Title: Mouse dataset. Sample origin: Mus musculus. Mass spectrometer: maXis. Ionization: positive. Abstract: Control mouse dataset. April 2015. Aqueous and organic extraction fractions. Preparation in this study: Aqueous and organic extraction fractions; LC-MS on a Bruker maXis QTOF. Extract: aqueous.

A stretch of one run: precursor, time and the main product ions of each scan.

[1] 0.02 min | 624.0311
m/z (Th): 622.0285 540.0042 477.9888 558.0152
Int.: 1000 119 36 32

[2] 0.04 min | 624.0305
m/z (Th): 622.0278 540.0051 477.9869 558.0163 475.9914
Int.: 1000 117 47 43 36

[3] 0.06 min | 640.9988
m/z (Th): 602.0170 603.0218 582.0077 245.9150 332.9277 471.2155 328.9886 407.6522 641.0034 96.0782 519.0506 437.8122 617.9608 621.9745
Int.: 1000 342 324 271 239 232 229 225 222 211 194 190 183 180

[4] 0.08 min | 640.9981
m/z (Th): 602.0197 603.0190 338.2616 514.4227 456.9138 366.7851 539.9908 637.9707 152.0587 372.8281 455.9779 502.8071 504.7144 212.9194
Int.: 1000 444 357 324 309 295 295 295 280 275 271 271 271 266

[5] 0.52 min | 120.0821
m/z (Th): 103.0536 120.0797 118.0636 104.0578 91.0532 102.0470 117.0553 105.0596
Int.: 1000 301 242 163 156 151 46 44

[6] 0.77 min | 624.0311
m/z (Th): 622.0281 540.0051 477.9871 558.0153
Int.: 1000 106 49 37

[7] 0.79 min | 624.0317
m/z (Th): 622.0282 540.0046 477.9893 558.0135 475.9922
Int.: 1000 110 51 34 30

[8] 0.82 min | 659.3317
m/z (Th): 473.2330 126.0911 544.2673 545.2688 526.2341 285.1558 455.2319 356.1906 508.2496 509.2369 152.0567 437.2098 244.1307 474.2437
Int.: 1000 963 735 504 399 338 309 274 268 261 252 252 208 208

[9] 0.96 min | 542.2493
m/z (Th): 223.1060 136.0764 251.1028 157.1024 137.0751 159.1092 234.1466 199.1099 302.0918 129.1012 173.0559 226.1472 224.1134 201.0762
Int.: 1000 532 325 253 232 201 181 170 167 154 148 147 145 134

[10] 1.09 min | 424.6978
m/z (Th): 120.0790 255.1437 158.0889 343.2029 191.1128 136.0697 121.0837 313.2063 295.1957 103.0547 175.1218 188.0599 258.1477 129.1017
Int.: 1000 650 443 441 421 409 365 310 278 273 256 254 249 244

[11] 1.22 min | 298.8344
m/z (Th): 129.1004 120.0799 240.1289 130.0860 241.1342 187.1409 195.1126 186.0918 142.1221 103.0560 156.0725 258.1470 136.9277 157.1039
Int.: 1000 437 296 250 238 235 205 181 169 166 166 166 163 158

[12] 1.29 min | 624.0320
m/z (Th): 622.0282 540.0052 477.9886 558.0159 393.9713 475.9912
Int.: 1000 132 54 40 39 32

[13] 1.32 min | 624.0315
m/z (Th): 622.0283 540.0048 477.9871 558.0155
Int.: 1000 116 41 38

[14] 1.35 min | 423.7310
m/z (Th): 120.0799 129.1006 331.2120 191.1165 205.0938 177.1011 147.0746 288.0864 121.0833 157.0565 175.1164 136.0727 159.1134 358.2071
Int.: 1000 289 211 193 179 145 134 124 111 104 102 101 96 92

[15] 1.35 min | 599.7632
m/z (Th): 136.0739 345.1870 245.0806 373.2096 141.0995 251.0971 169.0990 558.0164 223.1144 348.1211 171.1115 268.1684 302.0970 156.0778
Int.: 1000 323 319 241 237 224 212 210 204 195 165 165 163 161

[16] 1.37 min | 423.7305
m/z (Th): 120.0801 129.1011 147.0743 136.0760 110.0718 276.1285 129.0668 201.1268 295.1920 121.0825 130.0875 191.1147 173.0912 177.0991
Int.: 1000 243 232 203 190 172 164 147 147 136 129 128 124 124

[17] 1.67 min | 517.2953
m/z (Th): 254.1496 147.0766 246.1460 272.1611 185.0951 130.0477 258.1404 215.1336 147.1093 185.1657 129.1065 234.1409 298.1352 255.1500
Int.: 1000 935 503 469 311 267 242 213 200 199 193 170 161 157

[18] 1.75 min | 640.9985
m/z (Th): 602.0193 187.0652 581.9990 562.0209 617.9877 639.3474 540.0202 235.1011 439.6972 562.2919 159.0733 175.0719 217.9291 312.1010
Int.: 1000 352 324 297 270 266 242 239 239 239 235 235 235 235

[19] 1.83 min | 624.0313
m/z (Th): 622.0281 540.0043 477.9880 558.0166 393.9713
Int.: 1000 124 45 41 34

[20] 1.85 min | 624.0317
m/z (Th): 622.0280 540.0039 477.9873 558.0134 624.0309 393.9710
Int.: 1000 122 47 36 33 30

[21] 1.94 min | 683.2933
m/z (Th): 622.0248 540.0006 198.0869 623.0298 287.1306 232.0867 235.1034 374.1657 310.1336 665.2823 683.2945 216.0937 338.1434 424.2446
Int.: 1000 116 110 98 86 73 70 65 64 64 63 62 61 61

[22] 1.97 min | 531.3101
m/z (Th): 136.0744 296.1982 183.1125 201.1208 182.0798 187.1387 129.1014 187.1182 102.0561 314.1658 316.1092 128.1039 267.1235 185.1632
Int.: 1000 398 379 328 276 267 265 232 228 228 225 208 208 193

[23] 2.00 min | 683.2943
m/z (Th): 622.0264 623.0281 683.2939 540.0065 185.0872 232.0967 310.1329 235.1081 385.1915 397.1628 429.1762 198.0864 437.1761 515.1636
Int.: 1000 290 155 128 110 101 100 98 98 95 95 90 90 85

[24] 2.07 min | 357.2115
m/z (Th): 159.1132 244.1636 187.1076 167.0810 185.0941 197.1271 138.0901 226.1601 131.0923 147.1153 129.1018 130.0842 245.0758 139.0895
Int.: 1000 705 351 267 252 240 201 193 181 179 177 177 172 165

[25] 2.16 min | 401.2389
m/z (Th): 159.0923 245.0912 393.9748 144.0805 171.0766 115.9608 156.1102 131.9742 117.9608 175.1130 337.9911 116.9698 187.0854 133.9718
Int.: 1000 531 437 418 404 387 322 320 293 239 239 228 228 226

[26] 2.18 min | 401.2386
m/z (Th): 159.0910 245.0927 115.9598 229.9260 129.1017 147.1140 175.1196 110.0706 295.1033 143.0801 144.0798 313.1028 199.1832 155.0801
Int.: 1000 943 308 257 230 215 213 211 211 202 200 196 181 179

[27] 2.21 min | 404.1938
m/z (Th): 159.0907 245.0919 144.0798 132.0783 160.0965 170.0582 187.0876 130.0628 147.1129 246.0921 262.1200 110.0733 195.0117 213.1665
Int.: 1000 520 453 268 265 211 171 168 152 147 142 127 119 117

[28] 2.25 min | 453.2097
m/z (Th): 177.1029 120.0792 343.2093 255.1448 175.1199 191.1159 231.0624 112.0870 288.0846 173.0562 272.1688 219.1134 430.1496 159.1133
Int.: 1000 877 468 452 267 225 182 179 175 168 159 152 143 141

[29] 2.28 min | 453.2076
m/z (Th): 120.0802 177.1020 255.1444 343.2064 175.1181 205.0956 173.0582 158.0921 212.1371 140.0818 101.0726 272.1754 121.0833 359.1207
Int.: 1000 844 414 307 292 192 170 159 127 119 118 118 115 107

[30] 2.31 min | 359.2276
m/z (Th): 182.1284 183.1128 120.0800 341.2127 159.1096 132.0991 200.1398 175.1199 239.1063 115.0825 129.1010 138.0893 143.1160 207.1139
Int.: 1000 852 384 315 304 258 252 243 223 221 213 213 210 208
